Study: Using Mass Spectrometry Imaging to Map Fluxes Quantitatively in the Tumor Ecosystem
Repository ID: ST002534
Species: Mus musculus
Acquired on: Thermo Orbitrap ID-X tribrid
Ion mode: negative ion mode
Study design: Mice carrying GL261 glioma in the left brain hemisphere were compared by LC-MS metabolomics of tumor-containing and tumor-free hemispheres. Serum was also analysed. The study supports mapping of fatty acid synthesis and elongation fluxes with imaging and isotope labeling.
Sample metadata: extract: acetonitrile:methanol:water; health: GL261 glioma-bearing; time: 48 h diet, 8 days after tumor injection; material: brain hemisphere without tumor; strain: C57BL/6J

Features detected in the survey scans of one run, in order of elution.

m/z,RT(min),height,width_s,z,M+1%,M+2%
89.941,4.59,2.0e3,53,-,-,-
100.040,4.59,1.8e3,52,-,-,-
95.980,4.62,3.5e4,38,-,-,-
116.050,4.62,7.4e3,8,-,-,-
248.098,4.62,4.2e3,11,-,-,-
189.077,4.62,2.9e3,21,-,-,-
197.958,4.62,1.9e3,44,-,-,-
364.984,4.62,1.9e3,17,-,-,-
123.045,4.65,1.5e4,8,-,-,-
225.065,4.65,7.9e3,13,-,-,-
250.105,4.65,6.8e3,13,-,-,-
296.082,4.65,5.3e3,13,-,-,-
249.102,4.65,5.1e3,11,-,-,-
295.079,4.65,4.6e3,13,-,-,-
98.025,4.65,4.4e3,31,-,-,-
156.006,4.65,4.3e3,10,-,-,-
251.109,4.65,4.2e3,13,-,-,-
294.076,4.65,4.1e3,13,-,-,-
297.086,4.65,3.8e3,10,-,-,-
187.019,4.65,3.6e3,17,-,-,-
114.030,4.65,3.5e3,10,-,-,-
110.036,4.65,3.5e3,15,-,-,-
152.996,4.65,3.3e3,11,-,-,-
247.095,4.65,3.3e3,11,-,-,-
293.072,4.65,3.0e3,11,-,-,-
377.048,4.65,2.5e3,10,-,-,-
264.060,4.65,2.4e3,11,-,-,-
292.069,4.65,2.2e3,10,-,-,-
246.092,4.65,2.1e3,11,-,-,-
288.085,4.65,2.0e3,11,-,-,-
414.171,4.65,1.9e3,11,-,-,-
243.062,4.68,1.7e4,13,1,11,-
94.983,4.68,8.1e3,8,-,-,-
101.061,4.68,3.3e3,35,-,-,-
109.041,4.68,2.2e3,11,-,-,-
91.024,4.68,1.9e3,11,-,-,-
123.045,4.71,3.3e4,10,1,7,-
93.001,4.71,2.4e4,15,1,3,-
91.031,4.71,1.5e4,15,1,11,-
77.970,4.71,9.4e3,83,-,-,-
130.931,4.71,7.0e3,27,-,-,-
75.009,4.71,6.5e3,13,-,-,-
132.929,4.71,3.9e3,23,-,-,-
174.017,4.71,3.8e3,15,-,-,-
156.946,4.71,3.6e3,36,-,-,-
87.003,4.71,3.0e3,28,-,-,-
153.030,4.71,2.6e3,10,-,-,-
142.066,4.71,2.4e3,13,-,-,-
115.040,4.71,2.4e3,83,-,-,-
103.043,4.71,2.1e3,11,-,-,-
139.043,4.74,1.8e4,10,-,-,-
327.057,4.74,1.4e4,12,1,14,-
316.981,4.74,1.3e4,12,1,10,-
128.035,4.74,1.2e4,62,-,-,-
239.004,4.74,8.4e3,12,-,-,-
308.995,4.74,7.9e3,12,-,-,-
163.025,4.74,6.7e3,17,-,-,-
170.057,4.74,4.7e3,8,-,-,-
138.040,4.74,4.4e3,12,-,-,-
190.051,4.74,4.1e3,8,-,-,-
205.072,4.74,3.1e3,13,-,-,-
337.898,4.74,3.0e3,48,-,-,-
394.958,4.74,2.9e3,12,-,-,-
279.053,4.74,2.6e3,8,-,-,-
315.984,4.74,2.6e3,12,-,-,-
167.035,4.74,2.4e3,13,-,-,-
386.972,4.74,2.1e3,10,-,-,-
221.155,4.74,2.0e3,42,-,-,-
283.068,4.74,1.8e3,11,-,-,-
238.007,4.74,1.7e3,10,-,-,-
105.936,4.78,5.0e3,21,-,-,-
334.991,4.78,4.2e3,10,-,-,-
216.088,4.78,2.8e3,12,-,-,-
239.140,4.78,2.2e3,65,-,-,-
76.969,4.81,3.5e4,13,-,-,-
91.021,4.81,2.1e4,10,-,-,-
170.057,4.81,1.1e4,10,-,-,-
167.020,4.81,8.6e3,10,-,-,-
99.926,4.81,7.1e3,17,-,-,-
155.947,4.81,6.4e3,27,1,15,-
455.098,4.81,5.9e3,12,-,-,-
100.986,4.81,4.7e3,21,-,-,-
211.001,4.81,3.2e3,12,-,-,-
227.045,4.81,2.3e3,8,-,-,-
212.835,4.81,2.1e3,21,-,-,-
194.906,4.84,2.8e4,23,-,-,-
216.018,4.84,2.5e4,12,-,-,-
165.040,4.84,1.2e4,12,1,15,-
130.931,4.84,7.8e3,12,-,-,-
157.123,4.84,7.0e3,8,-,-,-
215.015,4.84,6.6e3,10,-,-,-
174.957,4.84,6.3e3,40,-,-,-
254.012,4.84,5.7e3,17,-,-,-
173.494,4.84,5.4e3,36,-,-,-
213.008,4.84,4.5e3,12,-,-,-
214.011,4.84,4.4e3,12,-,-,-
474.843,4.84,4.4e3,46,1,38,-
116.934,4.84,4.4e3,81,-,-,-
190.036,4.84,4.1e3,15,-,-,-
144.975,4.84,3.1e3,76,-,-,-
148.033,4.84,2.7e3,33,-,-,-
169.054,4.84,2.4e3,14,-,-,-
210.034,4.84,2.1e3,50,-,-,-
234.933,4.84,2.0e3,34,-,-,-
212.005,4.84,1.8e3,10,-,-,-
234.923,4.84,1.7e3,13,-,-,-
336.899,4.87,1.1e4,57,-,-,-
125.899,4.87,8.6e3,40,-,-,-
292.892,4.87,7.5e3,38,-,-,-
88.040,4.87,6.7e3,23,-,-,-
276.932,4.87,6.5e3,57,-,-,-
156.078,4.87,6.4e3,10,-,-,-
173.957,4.87,6.1e3,17,-,-,-
147.028,4.87,5.5e3,8,-,-,-
195.906,4.87,4.3e3,50,-,-,-
176.929,4.87,4.1e3,40,-,-,-
96.977,4.87,3.3e3,29,-,-,-
396.865,4.87,3.1e3,50,1,35,-
79.957,4.87,2.4e3,17,-,-,-
370.869,4.87,2.2e3,25,-,-,-
275.935,4.87,2.0e3,40,-,-,-
93.001,4.91,2.5e4,27,-,-,-
187.019,4.91,1.2e4,12,-,-,-
92.022,4.91,6.9e3,13,-,-,-
170.031,4.91,6.3e3,10,-,-,-
134.047,4.91,5.6e3,15,-,-,-
414.876,4.91,4.2e3,44,-,-,-
93.019,4.91,4.2e3,12,-,-,-
313.931,4.91,3.7e3,36,-,-,-
149.045,4.91,3.3e3,13,-,-,-
185.012,4.91,2.9e3,12,-,-,-
258.921,4.91,2.9e3,67,-,-,-
161.057,4.91,2.4e3,12,-,-,-
171.034,4.91,2.3e3,8,-,-,-
359.048,4.91,2.3e3,12,-,-,-
293.891,4.91,2.1e3,23,-,-,-
377.059,4.91,1.9e3,8,-,-,-
157.123,4.94,6.6e3,25,-,-,-
100.986,4.94,5.5e3,10,-,-,-
154.071,4.94,3.3e3,12,-,-,-
173.082,4.94,3.0e3,17,-,-,-
134.973,4.94,2.4e3,38,-,-,-
186.016,4.94,2.4e3,10,-,-,-
96.009,4.94,2.3e3,94,-,-,-
442.962,4.94,2.2e3,36,-,-,-
335.049,4.94,1.8e3,8,-,-,-
156.078,4.97,1.8e4,10,-,-,-
174.017,4.97,9.3e3,15,-,-,-
139.984,4.97,8.9e3,8,-,-,-
310.902,4.97,7.1e3,25,-,-,-
155.947,4.97,6.0e3,10,-,-,-
156.944,4.97,4.9e3,21,-,-,-
114.055,4.97,4.8e3,15,-,-,-
174.955,4.97,4.5e3,21,-,-,-
152.047,4.97,4.5e3,53,-,-,-
151.061,4.97,4.0e3,12,-,-,-
99.020,4.97,3.6e3,42,-,-,-
148.033,4.97,3.4e3,8,-,-,-
153.068,4.97,3.1e3,12,-,-,-
107.934,4.97,3.1e3,21,-,-,-
155.075,4.97,3.1e3,12,-,-,-
171.139,4.97,2.5e3,71,-,-,-
194.940,5.00,1.1e4,21,-,-,-
85.030,5.00,9.6e3,45,-,-,-
364.985,5.00,4.3e3,23,-,-,-
335.902,5.00,2.8e3,25,-,-,-
172.955,5.00,2.4e3,36,-,-,-
93.973,5.00,1.7e3,57,-,-,-
232.925,5.03,1.9e4,40,-,-,-
172.956,5.03,1.0e4,38,-,-,-
784.153,5.03,8.3e3,11,-,-,-
105.936,5.03,7.3e3,15,-,-,-
391.571,5.03,3.6e3,13,2,50,-
173.045,5.03,2.8e3,13,-,-,-
209.027,5.03,2.6e3,15,-,-,-
191.016,5.03,2.3e3,40,-,-,-
236.953,5.03,2.2e3,42,-,-,-
130.087,5.07,5.1e3,19,-,-,-
156.946,5.07,4.3e3,21,-,-,-
118.069,5.07,4.1e3,8,-,-,-
117.066,5.07,3.2e3,8,-,-,-
115.059,5.07,1.8e3,9,-,-,-
175.025,5.10,2.1e4,11,-,-,-
99.926,5.10,7.6e3,8,-,-,-
119.073,5.10,5.2e3,11,-,-,-
71.014,5.10,4.6e3,15,-,-,-
245.038,5.10,2.1e3,8,-,-,-
145.051,5.10,2.0e3,21,-,-,-
116.063,5.10,1.8e3,9,-,-,-
245.039,5.13,6.7e3,9,-,-,-
195.051,5.13,4.3e3,8,-,-,-
123.902,5.16,2.4e4,25,-,-,-
240.052,5.16,1.3e4,9,1,28,-
78.958,5.16,8.3e3,9,-,-,-
243.062,5.16,7.6e3,9,-,-,-
244.065,5.16,7.1e3,9,-,-,-
242.058,5.16,6.0e3,9,-,-,-
178.052,5.16,4.3e3,13,-,-,-
191.067,5.16,3.0e3,11,-,-,-
92.026,5.16,2.9e3,13,-,-,-
